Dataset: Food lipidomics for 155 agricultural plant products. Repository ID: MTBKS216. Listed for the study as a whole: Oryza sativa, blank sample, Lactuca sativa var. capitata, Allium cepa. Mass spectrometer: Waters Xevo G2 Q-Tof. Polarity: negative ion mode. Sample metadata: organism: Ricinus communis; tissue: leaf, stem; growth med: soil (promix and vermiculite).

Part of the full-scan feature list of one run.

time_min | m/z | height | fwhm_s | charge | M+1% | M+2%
0.64 | 609.1533 | 3.5e2 | 3 | - | - | -
0.64 | 219.8431 | 3.8e2 | 2 | - | - | -
0.66 | 331.0636 | 5.1e2 | 2 | - | - | -
0.66 | 393.0499 | 6.8e2 | 1 | - | - | -
0.67 | 178.9763 | 4.2e2 | 3 | - | - | -
0.67 | 160.8411 | 2.4e2 | 3 | - | - | -
0.67 | 134.9882 | 2.2e2 | 2 | - | - | -
0.67 | 206.9715 | 5.4e2 | 4 | - | - | -
0.67 | 634.0896 | 3.6e2 | 2 | - | - | -
0.67 | 142.8812 | 3.7e2 | 4 | - | - | -
0.67 | 783.0674 | 3.1e2 | 2 | - | - | -
0.68 | 320.7168 | 5.9e2 | 4 | - | - | -
0.68 | 324.7152 | 4.5e2 | 2 | - | - | -
0.69 | 182.9568 | 2.9e2 | 2 | - | - | -
0.69 | 221.8464 | 5.7e2 | 3 | - | - | -
0.69 | 634.0660 | 3.1e2 | 2 | - | - | -
0.69 | 182.8395 | 2.9e2 | 3 | - | - | -
0.69 | 318.7191 | 2.3e2 | 2 | - | - | -
0.70 | 788.0932 | 2.4e2 | 3 | - | - | -
0.70 | 109.0386 | 5.4e2 | 7 | - | - | -
0.70 | 637.1026 | 3.6e2 | 2 | - | - | -
0.70 | 393.0446 | 3.2e2 | 1 | - | - | -
0.70 | 183.0319 | 2.6e2 | 2 | - | - | -
0.70 | 632.0475 | 2.4e2 | 4 | - | - | -
0.71 | 146.9344 | 5.2e2 | 2 | - | - | -
0.71 | 178.9742 | 3.4e2 | 2 | - | - | -
0.72 | 219.8416 | 7.1e2 | 4 | - | - | -
0.72 | 134.8645 | 3.8e2 | 6 | - | - | -
0.72 | 481.0646 | 3.6e2 | 3 | - | - | -
0.72 | 324.7223 | 2.7e2 | 2 | - | - | -
0.72 | 785.0907 | 6.9e2 | 2 | - | - | -
0.73 | 141.8687 | 3.8e2 | 2 | - | - | -
0.73 | 132.8700 | 2.1e2 | 3 | - | - | -
0.74 | 162.8416 | 2.9e2 | 3 | - | - | -
0.74 | 256.9551 | 2.5e2 | 6 | - | - | -
0.74 | 609.1472 | 2.4e2 | 2 | - | - | -
0.74 | 951.0824 | 2.3e2 | 4 | - | - | -
0.75 | 322.7099 | 3.1e2 | 1 | - | - | -
0.75 | 178.9703 | 2.9e2 | 2 | - | - | -
0.75 | 109.0407 | 5.5e2 | 3 | - | - | -
0.75 | 631.0561 | 4.8e2 | 2 | - | - | -
0.75 | 393.0492 | 2.4e2 | 3 | - | - | -
0.75 | 191.0258 | 2.1e2 | 3 | - | - | -
0.75 | 142.8813 | 2.2e2 | 4 | - | - | -
0.75 | 433.2528 | 1.9e2 | 3 | - | - | -
0.76 | 341.0517 | 3.3e2 | 3 | - | - | -
0.76 | 121.0379 | 2.6e2 | 3 | - | - | -
0.76 | 293.1747 | 5.6e2 | 9 | - | - | -
0.76 | 132.8664 | 3.1e2 | 4 | - | - | -
0.76 | 164.8349 | 3.1e2 | 3 | - | - | -
0.76 | 801.0655 | 2.8e2 | 2 | - | - | -
0.76 | 183.0321 | 2.6e2 | 1 | - | - | -
0.77 | 301.0025 | 6.8e2 | 4 | - | - | -
0.77 | 633.0666 | 5.6e2 | 2 | - | - | -
0.78 | 178.9766 | 2.7e2 | 3 | - | - | -
0.78 | 786.0753 | 2.7e2 | 3 | - | - | -
0.79 | 257.8195 | 2.1e2 | 4 | - | - | -
0.79 | 636.0943 | 4.1e2 | 2 | - | - | -
0.80 | 210.9500 | 7.1e2 | 7 | - | - | -
0.80 | 631.0518 | 4.3e2 | 2 | - | - | -
0.80 | 300.9977 | 6.1e2 | 2 | - | - | -
0.80 | 785.1031 | 2.7e2 | 2 | - | - | -
0.81 | 144.8806 | 2.9e2 | 6 | - | - | -
0.81 | 261.8926 | 3.3e2 | 5 | - | - | -
0.81 | 206.9706 | 3.3e2 | 3 | - | - | -
0.81 | 219.8475 | 6.9e2 | 2 | - | - | -
0.81 | 221.8415 | 5.8e2 | 2 | - | - | -
0.81 | 142.8850 | 3.8e2 | 2 | - | - | -
0.82 | 787.0995 | 4.7e2 | 6 | - | - | -
0.82 | 255.8215 | 2.3e2 | 2 | - | - | -
0.82 | 432.2519 | 5.4e2 | 2 | - | - | -
0.82 | 102.9489 | 3.5e2 | 3 | - | - | -
0.83 | 219.8426 | 8.1e2 | 2 | - | - | -
0.83 | 783.0665 | 2.2e2 | 2 | - | - | -
0.83 | 322.7119 | 4.0e2 | 6 | - | - | -
0.83 | 977.0848 | 2.3e2 | 2 | - | - | -
0.83 | 298.9975 | 2.3e2 | 2 | - | - | -
0.83 | 341.0432 | 2.1e2 | 2 | - | - | -
0.84 | 634.0690 | 2.3e2 | 3 | - | - | -
0.84 | 286.7574 | 2.2e2 | 1 | - | - | -
0.84 | 949.0667 | 2.1e2 | 1 | - | - | -
0.85 | 300.9966 | 5.3e2 | 3 | - | - | -
0.85 | 631.0516 | 5.0e2 | 2 | - | - | -
0.86 | 137.0069 | 3.3e2 | 2 | - | - | -
0.86 | 785.0752 | 2.6e2 | 3 | - | - | -
0.86 | 605.0732 | 2.3e2 | 2 | - | - | -
0.86 | 636.0934 | 5.0e2 | 5 | - | - | -
0.86 | 189.8550 | 2.9e2 | 3 | - | - | -
0.87 | 787.1117 | 3.6e2 | 3 | 1 | 59 | -
0.87 | 432.2426 | 3.5e2 | 4 | - | - | -
0.87 | 182.8364 | 2.6e2 | 8 | - | - | -
0.87 | 178.9826 | 2.3e2 | 2 | - | - | -
0.87 | 142.8817 | 2.0e2 | 2 | - | - | -
0.88 | 633.0675 | 8.7e2 | 4 | - | - | -
0.88 | 256.9595 | 2.0e2 | 2 | - | - | -
0.88 | 120.0569 | 2.3e2 | 1 | - | - | -
0.89 | 239.0680 | 4.9e2 | 1 | - | - | -
0.89 | 221.8445 | 4.4e2 | 3 | - | - | -
0.89 | 463.0917 | 2.6e2 | 3 | - | - | -
0.89 | 481.0615 | 2.3e2 | 2 | - | - | -
